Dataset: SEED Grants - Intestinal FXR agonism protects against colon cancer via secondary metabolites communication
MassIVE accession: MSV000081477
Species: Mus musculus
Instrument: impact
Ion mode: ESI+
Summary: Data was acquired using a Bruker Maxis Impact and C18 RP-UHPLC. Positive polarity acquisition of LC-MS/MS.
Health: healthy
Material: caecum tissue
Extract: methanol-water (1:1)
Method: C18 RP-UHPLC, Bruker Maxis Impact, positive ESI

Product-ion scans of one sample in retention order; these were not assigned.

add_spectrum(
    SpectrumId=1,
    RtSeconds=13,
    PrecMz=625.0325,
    peak_list=[(287.945, 125), (289.942, 203), (331.953, 201), (351.963, 122), (393.969, 315), (413.976, 294), (415.970, 175), (455.989, 336), (457.986, 101), (475.994, 405), (477.988, 547), (478.988, 158), (540.006, 1466), (541.010, 359), (558.017, 501), (559.015, 135), (622.028, 9999), (623.032, 3059)]
)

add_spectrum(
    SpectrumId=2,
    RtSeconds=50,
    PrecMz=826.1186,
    peak_list=[(146.059, 213), (188.071, 3178), (189.072, 340), (205.097, 746), (622.028, 9999), (623.030, 1163), (624.038, 172)]
)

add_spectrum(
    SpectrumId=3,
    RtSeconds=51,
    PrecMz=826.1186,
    peak_list=[(146.061, 235), (188.070, 3025), (189.074, 294), (205.097, 743), (206.099, 112), (540.004, 220), (622.029, 9999), (623.032, 1374), (624.033, 213)]
)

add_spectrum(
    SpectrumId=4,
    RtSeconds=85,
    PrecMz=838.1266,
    peak_list=[(120.006, 362), (144.080, 1693), (145.085, 377), (159.063, 317), (209.154, 362), (214.109, 373), (217.100, 1913), (219.048, 410), (220.172, 395), (286.076, 336), (292.940, 298), (365.127, 294), (475.989, 339), (477.996, 392), (540.242, 321), (621.129, 306), (622.028, 9999), (622.299, 350), (623.035, 1252), (656.416, 377), (735.920, 291), (830.048, 309)]
)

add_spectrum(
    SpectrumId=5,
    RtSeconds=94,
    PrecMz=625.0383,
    peak_list=[(247.932, 105), (269.937, 119), (287.946, 130), (289.942, 180), (331.954, 194), (351.963, 170), (393.971, 438), (413.977, 240), (415.972, 265), (455.986, 310), (475.996, 370), (477.990, 648), (478.985, 135), (540.007, 1587), (541.011, 438), (558.017, 526), (559.018, 113), (622.030, 9999), (623.032, 3628)]
)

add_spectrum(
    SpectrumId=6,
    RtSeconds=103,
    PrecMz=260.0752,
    peak_list=[(102.054, 621), (133.011, 2722), (137.082, 543), (146.017, 606), (156.085, 698), (172.019, 635), (175.037, 712), (184.966, 599), (188.049, 592), (196.098, 627), (197.095, 768), (203.082, 691), (210.164, 677), (216.080, 1142), (219.037, 804), (240.030, 677), (242.063, 3759), (253.046, 705), (260.073, 9999)]
)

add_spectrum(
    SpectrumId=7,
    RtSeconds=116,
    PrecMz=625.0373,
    peak_list=[(269.937, 143), (287.949, 109), (289.941, 102), (331.953, 199), (351.959, 179), (393.970, 323), (394.970, 102), (413.975, 301), (415.969, 238), (455.987, 329), (475.992, 329), (477.990, 562), (478.985, 156), (540.006, 1321), (541.008, 377), (558.018, 494), (559.016, 137), (622.029, 9999), (623.032, 3420)]
)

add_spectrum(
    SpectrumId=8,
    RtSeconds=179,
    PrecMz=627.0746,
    peak_list=[(115.118, 465), (119.048, 488), (127.990, 449), (129.101, 694), (130.082, 523), (136.074, 465), (144.074, 438), (188.068, 531), (212.921, 430), (215.111, 442), (219.098, 709), (230.165, 453), (265.150, 430), (447.211, 508), (460.902, 422), (479.988, 635), (542.020, 1124), (587.950, 570), (623.038, 1431), (624.031, 9999), (624.349, 562), (625.040, 2802)]
)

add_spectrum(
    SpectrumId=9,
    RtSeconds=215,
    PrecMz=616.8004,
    peak_list=[(110.071, 5449), (114.067, 7616), (129.108, 8251), (136.157, 6083), (155.083, 5292), (170.089, 8251), (175.033, 9999), (202.095, 6083), (231.102, 6879), (247.157, 5712), (249.160, 5610), (281.080, 6137), (314.128, 6825), (337.990, 5292), (339.128, 5820), (470.776, 5712), (476.012, 7987), (477.222, 9735), (482.079, 6030), (551.519, 6772), (587.348, 6347), (603.669, 7934)]
)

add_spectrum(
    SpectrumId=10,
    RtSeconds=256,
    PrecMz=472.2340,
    peak_list=[(95.085, 263), (132.987, 217), (137.010, 254), (139.058, 233), (155.082, 224), (159.071, 217), (159.116, 374), (161.133, 250), (170.058, 235), (182.094, 1322), (183.102, 9999), (184.105, 1108), (214.140, 217), (215.103, 222), (305.132, 272), (315.228, 341), (323.096, 393), (340.231, 239), (355.216, 224), (357.019, 267), (357.136, 293), (411.112, 228)]
)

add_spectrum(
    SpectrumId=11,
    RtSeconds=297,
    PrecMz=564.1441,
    peak_list=[(107.091, 107), (147.073, 132), (176.978, 139), (187.144, 106), (221.193, 106), (262.102, 129), (359.877, 112), (380.157, 127), (445.222, 130), (446.116, 294), (447.116, 106), (455.732, 123), (483.145, 122), (503.147, 378), (504.187, 135), (505.131, 6987), (506.133, 2066), (507.136, 310), (531.310, 145), (550.320, 114), (562.145, 453), (564.144, 9999)]
)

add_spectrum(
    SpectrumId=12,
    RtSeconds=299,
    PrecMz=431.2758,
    peak_list=[(79.057, 425), (107.104, 448), (119.083, 519), (161.135, 418), (163.028, 403), (176.991, 369), (186.109, 362), (193.149, 399), (205.162, 552), (212.125, 541), (217.095, 519), (231.180, 384), (235.167, 381), (262.101, 362), (297.164, 399), (355.269, 478), (395.248, 377), (397.183, 358), (400.216, 362), (415.259, 440), (429.256, 384), (431.273, 9999)]
)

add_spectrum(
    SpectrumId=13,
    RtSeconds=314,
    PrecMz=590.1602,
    peak_list=[(470.129, 72), (472.134, 284), (473.134, 163), (517.130, 111), (518.138, 63), (519.138, 73), (529.154, 275), (530.161, 108), (531.147, 4782), (532.150, 1706), (533.155, 277), (534.156, 77), (563.293, 69), (588.166, 657), (590.160, 9999)]
)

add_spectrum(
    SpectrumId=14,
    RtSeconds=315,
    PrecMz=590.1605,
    peak_list=[(409.162, 146), (470.126, 63), (472.138, 411), (473.130, 68), (517.128, 129), (529.149, 274), (530.151, 128), (531.148, 5361), (532.080, 72), (532.149, 1631), (533.154, 252), (534.152, 61), (588.164, 638), (590.160, 9999)]
)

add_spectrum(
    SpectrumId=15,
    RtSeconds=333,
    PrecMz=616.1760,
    peak_list=[(498.150, 236), (499.158, 101), (543.146, 84), (555.168, 349), (556.172, 120), (557.090, 64), (557.162, 4416), (558.166, 1437), (559.169, 297), (614.179, 681), (616.175, 9999)]
)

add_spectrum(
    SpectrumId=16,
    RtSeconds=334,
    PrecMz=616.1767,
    peak_list=[(498.149, 294), (499.152, 124), (543.150, 90), (544.151, 71), (555.169, 290), (556.169, 128), (557.163, 4550), (558.167, 1655), (559.169, 302), (614.181, 576), (616.175, 9999)]
)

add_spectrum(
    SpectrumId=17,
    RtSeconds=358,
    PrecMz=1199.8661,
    peak_list=[(413.265, 546), (414.267, 193), (415.281, 9999), (416.284, 2522), (417.286, 377), (433.291, 2654), (434.295, 623), (807.572, 1627), (808.576, 813), (809.575, 190)]
)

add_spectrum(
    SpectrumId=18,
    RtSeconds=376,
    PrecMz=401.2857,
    peak_list=[(87.103, 870), (115.035, 1162), (115.971, 1280), (118.969, 814), (129.971, 849), (147.117, 1002), (154.978, 689), (175.114, 814), (184.138, 1009), (201.939, 675), (203.953, 814), (205.152, 696), (215.179, 647), (219.014, 765), (241.215, 786), (260.895, 716), (276.958, 668), (296.291, 1579), (353.964, 835), (397.978, 821), (398.971, 1141), (401.286, 9999)]
)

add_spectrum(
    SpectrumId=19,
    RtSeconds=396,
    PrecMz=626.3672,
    peak_list=[(207.005, 704), (243.026, 366), (268.057, 388), (286.068, 1454), (287.070, 325), (290.925, 291), (292.299, 3325), (293.301, 663), (310.304, 384), (390.274, 784), (476.997, 405), (478.997, 330), (534.318, 1360), (535.323, 431), (540.015, 300), (541.008, 785), (542.013, 314), (559.015, 545), (622.031, 550), (623.033, 9999), (624.036, 3183), (626.361, 261)]
)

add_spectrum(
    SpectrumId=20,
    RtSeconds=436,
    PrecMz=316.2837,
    peak_list=[(81.073, 1531), (91.057, 1462), (95.087, 3684), (97.102, 2311), (105.072, 1961), (107.087, 2228), (109.103, 4223), (111.115, 1551), (119.089, 1551), (123.115, 3642), (133.099, 3391), (141.128, 9999), (147.118, 3840), (149.061, 1620), (161.132, 1811), (163.150, 1496), (183.174, 1777), (235.240, 1490), (245.225, 2406), (253.253, 2993), (254.251, 1681), (281.249, 1319)]
)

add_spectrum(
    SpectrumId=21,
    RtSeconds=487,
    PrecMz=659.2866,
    peak_list=[(142.978, 117), (202.877, 153), (217.026, 148), (305.084, 117), (328.148, 117), (331.254, 131), (345.168, 208), (345.242, 125), (351.228, 210), (364.178, 149), (388.913, 131), (393.117, 125), (435.842, 125), (527.182, 211), (568.862, 118), (582.241, 442), (583.242, 275), (584.246, 206), (639.315, 386), (657.027, 143), (657.396, 183), (659.289, 9999)]
)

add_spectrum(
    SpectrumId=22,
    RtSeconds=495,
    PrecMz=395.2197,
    peak_list=[(116.981, 2585), (130.999, 2048), (148.962, 2829), (149.011, 2259), (156.980, 1456), (157.016, 1887), (158.995, 1843), (161.011, 2230), (163.023, 1649), (170.994, 3635), (173.010, 1940), (174.989, 8520), (176.987, 2573), (177.003, 3405), (185.010, 2863), (189.005, 9999), (191.003, 2529), (191.020, 2298), (203.022, 2636), (313.168, 1649), (347.191, 1545), (367.199, 1698)]
)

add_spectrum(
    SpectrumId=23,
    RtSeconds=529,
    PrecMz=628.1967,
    peak_list=[(223.064, 5068), (224.063, 791), (225.045, 4492), (266.996, 950), (268.979, 1319), (281.051, 1141), (285.009, 2717), (286.008, 668), (287.010, 671), (299.064, 5727), (300.061, 1731), (301.057, 978), (303.016, 1428), (355.068, 9999), (356.071, 4563), (357.068, 1664), (359.029, 3376), (360.028, 609), (371.103, 1968), (372.102, 635), (373.081, 892), (429.094, 671)]
)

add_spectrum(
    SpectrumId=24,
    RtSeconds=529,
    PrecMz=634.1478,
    peak_list=[(223.058, 1786), (223.142, 1420), (225.061, 2882), (266.289, 2096), (272.073, 1279), (276.258, 1279), (285.006, 2052), (287.010, 2391), (289.011, 1575), (299.069, 1855), (300.054, 1407), (301.058, 2952), (304.037, 1434), (343.014, 1533), (355.079, 1407), (357.065, 2391), (359.065, 3207), (361.021, 2404), (433.083, 1786), (538.524, 5511), (539.517, 2446), (634.154, 9999)]
)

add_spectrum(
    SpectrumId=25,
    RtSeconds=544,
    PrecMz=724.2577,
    peak_list=[(101.072, 253), (359.049, 214), (367.067, 107), (415.112, 246), (435.111, 124), (565.088, 104), (627.166, 410), (628.198, 116), (629.168, 159), (667.203, 618), (668.208, 284), (669.215, 126), (683.232, 9999), (684.153, 108), (684.236, 3850), (685.235, 3820), (686.232, 1091), (687.238, 218), (701.260, 284), (703.247, 173)]
)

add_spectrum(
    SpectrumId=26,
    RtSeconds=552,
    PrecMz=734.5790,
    peak_list=[(124.999, 623), (184.073, 9862), (185.074, 1106), (252.271, 721), (264.267, 3884), (265.253, 2052), (266.259, 451), (272.257, 1032), (282.278, 8085), (283.277, 1415), (300.289, 2788), (314.268, 436), (318.301, 788), (344.276, 685), (518.487, 489), (536.500, 1560), (537.511, 1118), (554.513, 9999), (555.516, 3742), (555.592, 403), (572.524, 2573), (573.525, 590)]
)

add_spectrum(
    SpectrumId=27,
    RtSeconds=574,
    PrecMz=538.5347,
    peak_list=[(95.091, 368), (121.101, 442), (149.134, 403), (185.896, 342), (215.013, 425), (217.120, 473), (252.267, 438), (264.273, 569), (282.274, 1349), (283.285, 464), (284.298, 429), (299.311, 407), (300.803, 377), (309.110, 412), (320.095, 350), (361.813, 368), (370.363, 429), (373.200, 456), (491.068, 460), (500.289, 403), (523.537, 504), (538.534, 9999)]
)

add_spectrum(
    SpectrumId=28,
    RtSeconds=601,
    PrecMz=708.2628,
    peak_list=[(284.819, 240), (333.063, 292), (361.057, 261), (417.123, 241), (433.118, 236), (613.175, 260), (614.182, 240), (651.208, 1122), (652.209, 319), (653.199, 497), (667.239, 9999), (667.738, 583), (668.242, 3540), (669.235, 5551), (669.730, 217), (670.238, 1595), (671.216, 587), (685.252, 1103), (686.241, 297), (687.253, 961), (688.244, 223), (708.263, 608)]
)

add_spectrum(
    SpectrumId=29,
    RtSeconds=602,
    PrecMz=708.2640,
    peak_list=[(190.902, 198), (317.041, 258), (333.030, 214), (333.067, 440), (402.730, 181), (434.133, 202), (611.179, 410), (613.179, 218), (651.204, 1029), (653.206, 713), (667.238, 9999), (667.744, 431), (668.238, 3693), (668.736, 401), (669.233, 5229), (669.740, 278), (670.235, 721), (671.218, 393), (685.245, 798), (686.262, 392), (687.241, 360), (708.258, 454)]
)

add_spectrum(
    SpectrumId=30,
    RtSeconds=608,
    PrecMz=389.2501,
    peak_list=[(102.066, 721), (184.890, 2031), (190.897, 687), (195.100, 571), (197.049, 485), (238.251, 456), (330.215, 479), (387.235, 1096), (387.273, 1218), (389.251, 9999)]
)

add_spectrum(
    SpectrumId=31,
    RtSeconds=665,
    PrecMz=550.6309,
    peak_list=[(82.945, 597), (210.059, 950), (233.073, 578), (239.236, 481), (280.262, 469), (296.166, 688), (299.056, 627), (303.021, 548), (312.050, 572), (328.998, 499), (387.315, 517), (430.994, 523), (466.525, 542), (550.630, 9999)]
)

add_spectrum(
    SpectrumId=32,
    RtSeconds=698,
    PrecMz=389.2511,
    peak_list=[(138.053, 582), (153.105, 529), (154.088, 654), (163.068, 661), (269.141, 747), (341.211, 635), (346.124, 542), (387.242, 5624), (387.275, 2386), (389.252, 9999)]
)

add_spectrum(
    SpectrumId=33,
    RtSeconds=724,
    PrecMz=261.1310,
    peak_list=[(109.077, 473), (134.075, 467), (139.122, 428), (146.101, 586), (149.072, 445), (150.062, 434), (155.068, 456), (158.100, 428), (161.099, 485), (175.110, 473), (185.109, 929), (186.094, 710), (188.094, 929), (193.130, 529), (206.121, 823), (217.103, 473), (217.131, 473), (247.114, 439), (259.117, 1240), (261.131, 9999)]
)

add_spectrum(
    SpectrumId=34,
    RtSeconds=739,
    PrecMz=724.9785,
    peak_list=[(582.016, 1094), (602.016, 638), (603.025, 192), (617.940, 200), (619.942, 211), (637.951, 581), (661.940, 343), (663.953, 219), (665.946, 266), (681.960, 1108), (682.963, 276), (683.954, 1516), (685.953, 633), (701.961, 9999), (702.964, 1271), (703.961, 3386), (704.967, 494), (705.974, 179), (711.952, 759), (712.959, 181), (713.960, 539), (724.985, 313)]
)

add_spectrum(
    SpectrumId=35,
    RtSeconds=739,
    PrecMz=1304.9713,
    peak_list=[(101.066, 112), (138.055, 108), (231.129, 176), (250.908, 112), (256.924, 109), (602.023, 185), (622.035, 201), (663.945, 114), (683.880, 109), (683.951, 2378), (684.958, 251), (685.954, 435), (686.954, 117), (701.962, 9999), (702.118, 110), (702.975, 935), (703.957, 4079), (704.963, 295), (711.960, 981), (712.967, 109), (713.953, 494), (1304.973, 2119)]
)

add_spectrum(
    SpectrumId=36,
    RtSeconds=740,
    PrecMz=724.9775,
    peak_list=[(540.991, 257), (560.977, 273), (582.013, 1255), (602.017, 296), (617.941, 231), (622.036, 284), (637.951, 431), (663.949, 584), (665.949, 242), (681.955, 1854), (682.958, 212), (683.956, 3147), (684.952, 474), (685.952, 655), (701.963, 9999), (702.965, 1586), (703.959, 3828), (704.967, 542), (705.979, 352), (711.958, 1963), (713.956, 1405), (724.971, 448)]
)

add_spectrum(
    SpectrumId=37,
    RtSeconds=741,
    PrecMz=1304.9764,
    peak_list=[(186.072, 116), (229.060, 114), (602.021, 207), (622.030, 329), (681.960, 191), (683.951, 1581), (684.331, 113), (684.953, 354), (685.953, 507), (686.963, 156), (701.960, 9999), (702.049, 310), (702.129, 116), (702.965, 1560), (703.885, 117), (703.961, 4743), (704.965, 473), (711.953, 1211), (712.958, 196), (713.966, 454), (1283.125, 115), (1304.972, 1642)]
)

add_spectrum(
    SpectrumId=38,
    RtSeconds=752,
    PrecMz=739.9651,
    peak_list=[(366.740, 770), (463.922, 745), (476.011, 885), (477.988, 1374), (502.009, 1311), (540.018, 1897), (540.560, 885), (582.013, 763), (598.005, 1521), (602.022, 4982), (622.033, 1356), (634.918, 828), (675.950, 954), (677.963, 8515), (678.971, 1133), (695.975, 9999), (696.934, 840), (696.970, 1693), (701.963, 738), (721.950, 6811), (722.962, 1299), (739.970, 7612)]
)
